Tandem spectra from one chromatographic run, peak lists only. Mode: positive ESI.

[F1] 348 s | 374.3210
peaks = [(177.061, 100), (347.156, 89), (259.158, 86), (328.147, 84), (231.271, 79), (146.963, 71), (355.213, 71), (263.163, 68), (255.228, 64), (333.207, 63), (221.186, 59), (268.256, 59), (372.332, 57), (340.226, 55), (337.219, 54), (226.214, 50), (280.001, 43), (357.200, 43), (248.234, 36), (201.145, 34)]

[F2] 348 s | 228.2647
peaks = [(228.268, 100), (198.075, 19), (108.143, 16), (115.961, 16), (209.153, 15), (141.907, 14), (191.150, 13), (93.067, 12), (211.173, 12), (222.140, 11), (118.833, 11), (211.063, 10), (226.181, 10), (111.142, 9), (94.902, 7), (149.136, 6), (226.262, 6), (208.911, 5)]

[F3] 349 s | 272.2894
peaks = [(270.315, 100), (196.919, 23), (218.033, 16), (270.274, 14), (107.133, 14), (195.080, 13), (214.031, 13), (247.858, 12), (158.960, 12), (132.059, 11), (158.189, 11), (255.235, 11), (268.872, 11), (254.256, 10), (257.721, 10), (128.955, 10), (243.788, 10), (187.213, 9), (195.920, 9), (226.987, 9), (249.267, 9), (161.099, 9), (196.088, 7), (82.902, 6), (270.749, 5), (112.076, 3)]

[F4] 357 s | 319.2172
peaks = [(317.321, 100), (224.126, 40), (301.207, 40), (228.209, 37), (182.921, 35), (317.178, 35), (261.081, 34), (280.220, 34), (304.070, 31), (246.231, 30), (283.129, 30), (181.989, 29), (232.134, 27), (201.018, 26), (300.992, 25), (317.139, 24), (250.040, 22), (281.294, 15)]

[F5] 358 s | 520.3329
peaks = [(184.075, 100), (502.326, 50), (149.062, 49), (367.691, 44), (100.988, 43), (149.128, 43), (222.980, 38), (281.214, 38), (221.091, 37), (209.037, 36), (165.072, 36), (218.036, 36), (192.117, 35), (378.126, 34), (518.281, 34), (517.307, 33), (520.325, 32), (189.110, 31), (337.094, 31), (441.888, 31), (472.353, 31), (139.083, 28), (270.199, 28), (324.253, 28), (503.226, 28), (217.076, 27), (337.189, 27), (374.189, 27), (380.320, 27), (243.099, 25), (338.100, 25), (293.198, 25), (465.251, 25), (299.268, 24), (444.175, 24), (279.148, 23)]

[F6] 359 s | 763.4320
peaks = [(763.439, 100), (761.464, 35), (284.287, 20), (305.102, 18), (518.323, 18), (209.113, 18), (429.216, 17), (686.137, 16), (522.064, 16), (748.388, 16), (217.082, 15), (125.093, 15), (228.131, 15), (257.125, 15), (475.335, 15), (662.395, 15), (139.041, 14), (223.165, 14), (423.155, 14), (597.222, 14), (151.111, 14), (227.137, 14), (306.285, 14), (586.265, 14), (419.214, 13), (619.390, 13), (321.001, 13), (379.165, 13), (397.215, 13), (731.179, 13), (753.390, 13), (761.332, 13), (512.345, 13), (544.116, 13), (591.675, 13), (761.419, 13)]

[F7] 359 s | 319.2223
peaks = [(319.226, 100), (155.108, 32), (162.134, 27), (107.090, 26), (153.127, 23), (263.244, 22), (149.136, 21), (221.222, 21), (155.145, 20), (317.136, 20), (279.042, 19), (317.325, 19), (207.134, 17), (299.258, 17), (317.216, 16), (261.110, 16), (277.041, 16), (277.184, 16), (242.117, 15), (281.238, 15), (300.251, 14), (207.174, 12), (317.172, 9), (292.303, 9), (119.992, 6), (245.065, 6)]

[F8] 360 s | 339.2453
peaks = [(337.105, 100), (339.247, 27), (105.069, 17), (116.930, 10), (214.052, 9), (234.022, 9), (299.173, 9), (203.087, 7), (149.131, 7), (235.269, 7), (115.882, 6), (316.386, 6), (313.105, 6), (321.240, 6), (300.175, 6), (172.885, 6), (323.929, 5), (280.885, 5), (147.899, 5), (337.231, 5), (121.098, 5), (301.819, 5), (120.067, 5), (108.848, 4), (108.884, 4), (333.197, 4), (294.287, 3), (337.684, 3), (282.184, 2), (293.212, 2)]

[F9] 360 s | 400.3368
peaks = [(281.249, 100), (282.249, 41), (237.114, 28), (280.118, 28), (367.181, 26), (277.115, 25), (75.106, 24), (289.178, 23), (102.087, 23), (185.114, 23), (254.254, 22), (227.136, 21), (225.144, 20), (398.223, 20), (385.158, 20), (380.322, 19), (171.144, 18), (344.134, 18), (382.210, 18), (197.896, 18), (341.201, 17), (368.242, 17), (256.127, 16), (263.057, 16), (227.159, 16), (383.729, 16), (323.298, 15), (291.188, 14), (367.792, 14), (358.134, 12), (317.055, 11), (105.901, 11), (396.093, 11)]

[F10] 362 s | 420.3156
peaks = [(110.071, 100), (289.872, 77), (396.129, 73), (175.146, 66), (286.914, 66), (356.685, 62), (378.147, 62), (379.220, 62), (308.190, 61), (398.180, 56), (341.098, 55), (418.477, 54), (249.142, 52), (289.204, 52), (418.361, 52), (229.064, 51), (404.235, 51), (391.159, 49), (387.904, 48), (337.099, 46), (381.230, 46), (418.241, 46), (255.245, 45), (259.085, 45), (359.257, 45), (391.807, 45), (402.265, 45), (315.940, 44), (355.115, 42), (373.132, 41), (415.149, 41), (418.298, 39), (333.189, 35), (357.125, 35), (387.262, 35), (403.311, 32)]

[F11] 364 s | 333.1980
peaks = [(212.160, 100), (254.863, 81), (131.084, 79), (312.253, 76), (248.165, 73), (149.059, 71), (314.279, 70), (245.065, 68), (302.189, 68), (312.295, 65), (276.164, 63), (291.150, 57), (302.826, 56), (109.064, 54), (273.149, 49), (264.961, 48), (315.184, 48), (331.172, 41), (331.215, 37), (96.992, 25)]

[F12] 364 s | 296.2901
peaks = [(296.293, 100), (266.283, 22), (278.278, 16), (230.978, 15), (113.064, 14), (147.079, 14), (216.048, 14), (280.237, 14), (177.129, 14), (294.206, 14), (257.258, 13), (137.132, 13), (225.218, 13), (236.057, 12), (79.025, 12), (171.105, 12), (240.225, 11), (135.075, 11), (272.031, 11), (249.223, 10), (294.676, 10), (76.892, 9), (279.288, 9), (294.177, 8)]

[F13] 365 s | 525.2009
peaks = [(525.208, 100), (474.315, 40), (205.933, 40), (282.745, 38), (509.286, 38), (343.203, 37), (307.237, 35), (159.082, 34), (390.716, 33), (506.312, 33), (425.233, 32), (483.261, 32), (433.275, 31), (510.940, 31), (81.995, 30), (309.172, 30), (301.148, 29), (416.268, 26), (193.042, 26), (273.139, 26), (333.308, 26), (365.234, 26), (413.276, 26), (333.999, 25), (489.324, 25), (314.300, 24), (411.131, 23), (230.282, 23), (374.108, 22), (469.318, 22), (121.105, 21), (223.064, 21), (365.147, 21), (523.342, 20), (328.280, 18), (409.248, 18)]

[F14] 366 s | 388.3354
peaks = [(269.246, 100), (348.099, 27), (97.104, 25), (277.174, 25), (149.022, 24), (114.084, 23), (333.116, 22), (245.196, 21), (321.925, 21), (329.255, 20), (329.324, 20), (114.125, 19), (279.172, 19), (135.050, 19), (235.095, 19), (319.199, 19), (332.201, 18), (347.342, 17), (386.302, 17), (265.107, 16), (327.214, 16), (380.208, 16), (341.888, 15), (166.168, 15), (321.151, 14), (98.097, 13), (386.158, 13), (297.021, 12), (271.832, 12), (124.997, 11), (304.230, 11), (252.894, 11), (270.252, 11), (385.802, 9)]

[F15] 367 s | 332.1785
peaks = [(258.729, 100), (276.120, 90), (227.996, 85), (149.058, 83), (91.126, 78), (135.082, 78), (194.114, 73), (212.128, 73), (293.266, 72), (220.926, 68), (330.180, 65), (240.243, 63), (237.184, 60), (309.669, 60), (330.317, 58), (108.085, 53), (315.271, 48), (313.175, 43), (158.082, 42), (250.170, 42)]

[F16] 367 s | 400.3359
peaks = [(281.245, 100), (296.299, 42), (204.231, 33), (209.193, 33), (196.144, 29), (306.689, 28), (135.116, 28), (282.284, 28), (357.148, 24), (287.123, 24), (398.691, 24), (296.332, 23), (195.169, 22), (383.257, 22), (398.210, 21), (297.292, 21), (341.200, 19), (187.107, 17), (199.233, 17), (398.344, 17), (297.319, 16), (259.161, 15), (391.708, 14), (343.417, 13), (283.284, 13), (284.276, 13), (283.797, 12), (365.242, 12), (283.730, 10), (285.257, 6)]

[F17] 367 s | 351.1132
peaks = [(349.239, 100), (113.942, 67), (263.198, 67), (146.069, 57), (209.112, 53), (343.716, 53), (349.197, 53), (316.080, 52), (333.730, 49), (330.317, 47), (167.127, 43), (313.274, 41), (267.139, 37), (277.230, 34), (195.105, 33), (345.796, 33), (318.697, 30), (166.019, 29), (262.092, 25), (116.964, 7)]

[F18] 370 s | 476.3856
peaks = [(283.263, 100), (314.893, 28), (370.147, 27), (203.192, 26), (474.397, 25), (135.080, 24), (365.140, 24), (454.128, 24), (245.143, 23), (323.141, 22), (454.073, 22), (461.243, 22), (229.152, 21), (277.227, 20), (369.144, 20), (351.137, 19), (430.170, 19), (434.287, 19), (474.827, 19), (299.138, 18), (473.233, 18), (193.115, 18), (258.182, 18), (367.258, 17), (418.265, 16), (329.245, 16), (473.840, 16), (269.151, 15), (225.228, 15), (439.291, 14), (405.301, 14), (428.166, 14)]

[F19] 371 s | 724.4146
peaks = [(724.423, 100), (721.943, 15), (722.437, 11), (228.199, 8), (722.451, 7), (681.403, 7), (451.311, 7), (713.431, 7), (644.395, 7), (278.192, 6), (322.158, 6), (163.076, 6), (245.165, 6), (133.088, 6), (269.246, 6), (357.121, 6), (690.649, 6), (172.112, 6), (153.058, 5), (263.806, 5), (680.139, 5), (167.070, 5), (680.918, 5), (713.953, 5), (658.891, 5), (721.467, 5), (414.443, 5), (683.424, 5), (261.181, 5), (566.626, 5), (527.316, 5), (683.387, 5)]

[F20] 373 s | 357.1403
peaks = [(357.144, 100), (314.181, 16), (260.981, 13), (304.167, 12), (287.274, 12), (140.113, 10), (269.253, 9), (355.268, 9), (331.182, 8), (350.319, 7), (308.892, 7), (341.266, 7), (245.195, 7), (332.204, 7), (337.273, 6), (297.285, 6), (333.188, 6), (314.306, 6), (325.287, 6), (296.290, 5)]

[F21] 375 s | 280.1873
peaks = [(280.189, 100), (110.098, 21), (206.104, 21), (224.117, 21), (265.184, 20), (225.138, 19), (105.073, 19), (194.078, 17), (251.146, 16), (125.061, 15), (263.198, 15), (106.872, 12), (227.776, 3)]

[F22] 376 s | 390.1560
peaks = [(388.346, 100), (225.149, 33), (349.136, 29), (243.136, 25), (255.232, 24), (115.969, 24), (269.245, 24), (107.086, 22), (368.138, 22), (249.135, 22), (245.230, 21), (226.157, 20), (264.258, 19), (354.196, 19), (367.154, 19), (132.105, 18), (256.236, 16), (323.083, 16), (363.300, 16), (150.109, 16), (388.229, 16), (213.115, 15), (260.159, 15), (350.136, 15), (386.807, 15), (90.075, 13), (163.106, 13), (222.969, 13), (374.266, 13), (351.266, 13), (243.164, 12), (386.192, 12), (123.093, 10), (325.743, 10), (387.696, 9), (386.091, 5)]

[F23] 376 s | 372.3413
peaks = [(253.216, 100), (354.331, 66), (306.323, 46), (370.230, 43), (355.332, 42), (345.974, 42), (334.276, 41), (255.222, 38), (312.752, 35), (113.944, 33), (279.102, 33), (347.171, 32), (350.304, 32), (369.449, 31), (287.224, 30), (266.090, 29), (254.217, 28), (334.312, 28), (281.241, 27), (355.366, 25), (341.770, 24), (351.840, 24), (366.864, 22), (370.341, 22), (372.343, 21), (342.956, 15), (366.090, 14)]

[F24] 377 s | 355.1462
peaks = [(313.180, 100), (331.195, 52), (314.188, 36), (215.154, 34), (353.152, 29), (136.111, 28), (298.280, 28), (350.018, 27), (211.045, 26), (315.177, 26), (319.274, 25), (221.157, 25), (242.092, 25), (291.986, 25), (269.244, 24), (319.234, 24), (334.207, 24), (87.890, 23), (149.128, 23), (305.335, 23), (309.148, 23), (311.986, 23), (336.291, 23), (186.908, 22), (209.104, 22), (219.057, 22), (117.067, 22), (146.072, 22), (233.055, 22), (170.091, 21), (250.967, 21), (353.201, 21), (310.329, 21), (333.203, 21), (352.117, 21), (353.265, 21)]

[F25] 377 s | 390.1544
peaks = [(388.339, 100), (209.236, 15), (284.277, 13), (114.093, 12), (339.724, 12), (370.319, 12), (261.168, 12), (388.237, 12), (255.229, 11), (132.100, 11), (140.120, 11), (163.149, 11), (225.157, 11), (283.093, 10), (367.146, 10), (143.066, 10), (370.376, 10), (258.973, 9), (295.267, 9), (283.257, 9), (299.090, 9), (349.135, 9), (370.173, 9), (260.249, 8), (269.239, 8), (388.292, 8), (279.125, 8), (387.152, 7), (334.352, 7), (345.097, 7), (265.107, 6), (367.314, 6), (372.351, 6), (223.135, 5), (314.928, 5), (285.745, 5)]

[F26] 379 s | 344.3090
peaks = [(283.267, 100), (105.075, 42), (320.744, 40), (280.854, 33), (342.204, 33), (285.267, 32), (106.084, 31), (280.304, 30), (286.162, 30), (303.186, 30), (217.073, 29), (228.838, 29), (101.062, 28), (105.032, 26), (163.081, 23), (250.160, 21), (342.348, 20), (287.733, 11)]

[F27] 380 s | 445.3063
peaks = [(340.248, 100), (403.309, 98), (283.267, 95), (231.120, 93), (249.902, 90), (153.178, 80), (349.161, 73), (412.282, 72), (215.119, 70), (442.303, 68), (427.272, 67), (297.045, 65), (230.159, 63), (387.108, 63), (391.243, 63), (245.068, 62), (284.273, 62), (83.993, 58), (101.948, 57), (294.047, 57), (388.727, 57), (119.087, 55), (94.987, 53), (194.031, 53), (443.279, 53), (198.091, 52), (443.225, 50), (416.431, 47), (399.069, 40), (420.176, 40), (229.091, 38), (406.162, 38), (426.848, 37)]

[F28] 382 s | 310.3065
peaks = [(310.310, 100), (293.240, 33), (95.090, 32), (271.166, 29), (170.117, 27), (281.308, 27), (308.334, 26), (161.125, 25), (155.116, 24), (268.195, 24), (193.015, 22), (205.194, 22), (280.288, 22), (211.023, 21), (292.201, 19), (291.891, 18), (106.847, 18), (191.011, 18), (105.102, 16), (103.055, 15), (207.034, 14), (308.190, 12), (143.083, 10), (223.061, 4)]

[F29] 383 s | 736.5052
peaks = [(402.363, 100), (283.262, 75), (403.364, 55), (284.266, 42), (361.366, 39), (276.820, 35), (226.952, 34), (407.295, 32), (443.276, 32), (543.370, 31), (564.203, 31), (658.054, 31), (715.449, 31), (582.441, 31), (637.362, 30), (427.219, 29), (107.049, 29), (453.178, 29), (251.775, 28), (719.414, 28), (710.309, 27), (111.115, 27), (485.277, 26), (696.284, 26), (723.370, 26), (285.261, 25), (443.230, 25), (231.105, 24), (709.429, 24), (614.329, 24), (373.213, 23), (390.292, 23), (703.398, 23), (732.407, 23), (259.088, 22), (365.201, 22)]

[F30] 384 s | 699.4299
peaks = [(697.417, 100), (679.431, 50), (365.135, 48), (697.342, 47), (230.147, 39), (696.062, 39), (240.108, 37), (673.991, 37), (439.303, 36), (515.151, 35), (137.132, 33), (471.325, 31), (595.112, 31), (469.926, 31), (682.310, 31), (386.162, 30), (613.134, 30), (383.111, 28), (511.278, 28), (372.159, 27), (119.085, 27), (691.852, 27), (606.406, 26), (210.118, 25), (570.117, 25), (696.845, 25), (696.410, 25), (697.523, 25), (697.871, 25), (212.015, 24), (261.184, 24), (427.186, 24), (515.382, 24), (601.441, 24), (193.153, 23), (338.661, 23)]

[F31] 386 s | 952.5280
peaks = [(283.261, 100), (402.356, 64), (403.358, 37), (284.264, 20), (613.902, 9), (81.879, 8), (106.021, 8), (123.121, 8), (503.244, 8), (181.082, 8), (374.982, 8), (152.850, 7), (233.081, 7), (239.035, 7), (404.350, 7), (660.355, 7), (769.258, 7), (187.148, 7), (402.176, 7), (871.822, 7), (201.128, 7), (328.998, 7), (379.245, 7), (748.375, 6), (535.357, 6), (822.082, 6), (225.036, 6), (283.099, 6), (509.334, 6), (349.205, 5), (685.249, 5), (711.096, 5), (949.557, 5), (394.829, 5), (948.570, 5), (371.165, 5)]

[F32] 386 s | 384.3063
peaks = [(338.308, 100), (110.099, 88), (364.105, 88), (302.219, 84), (327.170, 84), (216.150, 82), (341.685, 77), (382.255, 74), (364.063, 72), (146.043, 70), (210.089, 65), (341.203, 65), (368.378, 61), (317.149, 56), (340.083, 56), (292.295, 53), (315.185, 53), (343.195, 53), (373.704, 53), (274.703, 46), (382.115, 46), (322.321, 44)]

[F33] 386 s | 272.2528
peaks = [(255.236, 100), (251.806, 56), (256.238, 52), (254.247, 35), (111.071, 33), (95.098, 32), (210.964, 29), (254.990, 26), (248.002, 21), (253.224, 21), (270.323, 21), (125.066, 15), (253.074, 15), (265.029, 12)]

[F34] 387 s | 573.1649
peaks = [(573.170, 100), (385.083, 16), (118.946, 11), (570.340, 11), (441.332, 11), (124.086, 11), (142.089, 11), (158.904, 11), (193.043, 10), (383.256, 10), (385.184, 10), (149.022, 10), (248.868, 10), (341.077, 10), (366.144, 10), (551.176, 10), (301.165, 9), (556.333, 9), (313.076, 9), (444.167, 9), (378.192, 9), (495.558, 9), (367.135, 8), (554.333, 8), (541.379, 8), (220.804, 8), (330.194, 8), (331.209, 8), (336.229, 8), (494.141, 8), (392.298, 7), (533.103, 7), (569.813, 7), (219.060, 7), (235.091, 7), (459.128, 7)]

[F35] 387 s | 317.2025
peaks = [(317.206, 100), (250.733, 28), (150.066, 25), (315.196, 25), (211.983, 22), (196.004, 22), (279.235, 22), (315.352, 20), (279.122, 18), (277.173, 17), (205.116, 16), (284.263, 15), (298.308, 15), (133.090, 9)]

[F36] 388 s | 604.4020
peaks = [(365.139, 100), (262.121, 53), (107.047, 42), (525.297, 40), (601.396, 39), (261.111, 36), (305.067, 36), (357.722, 35), (319.184, 34), (364.224, 34), (419.784, 34), (243.173, 33), (244.271, 31), (602.324, 30), (111.037, 30), (184.102, 30), (371.177, 30), (573.348, 30), (249.154, 27), (153.121, 26), (189.105, 26), (263.124, 26), (277.100, 25), (303.203, 25), (368.215, 25), (425.340, 25), (601.125, 25), (229.142, 24), (426.346, 24), (491.274, 24), (267.152, 23), (548.339, 23), (231.207, 22), (330.324, 22), (393.154, 22), (511.214, 22)]

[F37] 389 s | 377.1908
peaks = [(297.242, 100), (163.077, 28), (298.244, 22), (109.991, 20), (145.945, 19), (262.112, 18), (310.060, 17), (355.930, 16), (105.034, 16), (377.191, 16), (208.995, 15), (271.156, 15), (284.267, 15), (291.086, 14), (348.259, 14), (338.936, 13), (90.893, 10), (296.987, 10), (357.204, 9), (297.303, 5), (300.299, 5)]

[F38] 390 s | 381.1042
peaks = [(381.110, 100), (297.244, 26), (143.100, 23), (310.041, 20), (379.177, 20), (195.940, 20), (223.165, 18), (379.138, 17), (354.905, 16), (313.161, 16), (257.993, 15), (379.227, 13), (133.061, 12), (189.045, 11), (378.844, 6), (315.992, 6), (180.045, 3)]

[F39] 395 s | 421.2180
peaks = [(341.264, 100), (342.270, 31), (405.328, 11), (176.159, 11), (419.275, 9), (109.025, 9), (365.158, 9), (292.292, 8), (418.354, 8), (365.116, 8), (383.148, 8), (222.126, 7), (97.070, 6), (419.393, 6), (344.672, 6), (263.072, 6), (290.916, 5), (232.156, 5), (418.476, 4), (180.085, 3), (401.207, 2)]

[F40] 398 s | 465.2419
peaks = [(385.291, 100), (386.295, 29), (365.139, 11), (419.181, 10), (254.146, 8), (357.704, 7), (432.690, 7), (383.148, 7), (277.104, 7), (392.192, 7), (136.929, 7), (366.132, 7), (365.325, 7), (420.208, 7), (384.282, 6), (397.409, 6), (287.187, 6), (436.375, 6), (136.969, 6), (431.313, 6), (286.307, 6), (424.169, 6), (463.269, 6), (444.151, 6), (402.172, 6), (222.975, 5), (228.209, 5), (387.298, 5), (442.228, 5), (463.297, 5), (339.148, 5), (388.182, 5), (419.303, 5), (366.163, 5), (440.144, 5), (428.358, 5)]

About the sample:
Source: Homo sapiens
Acquired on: maXis
Clinical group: healthy
Material: skin swab
Extract: ethanol-water (1:1)
Method: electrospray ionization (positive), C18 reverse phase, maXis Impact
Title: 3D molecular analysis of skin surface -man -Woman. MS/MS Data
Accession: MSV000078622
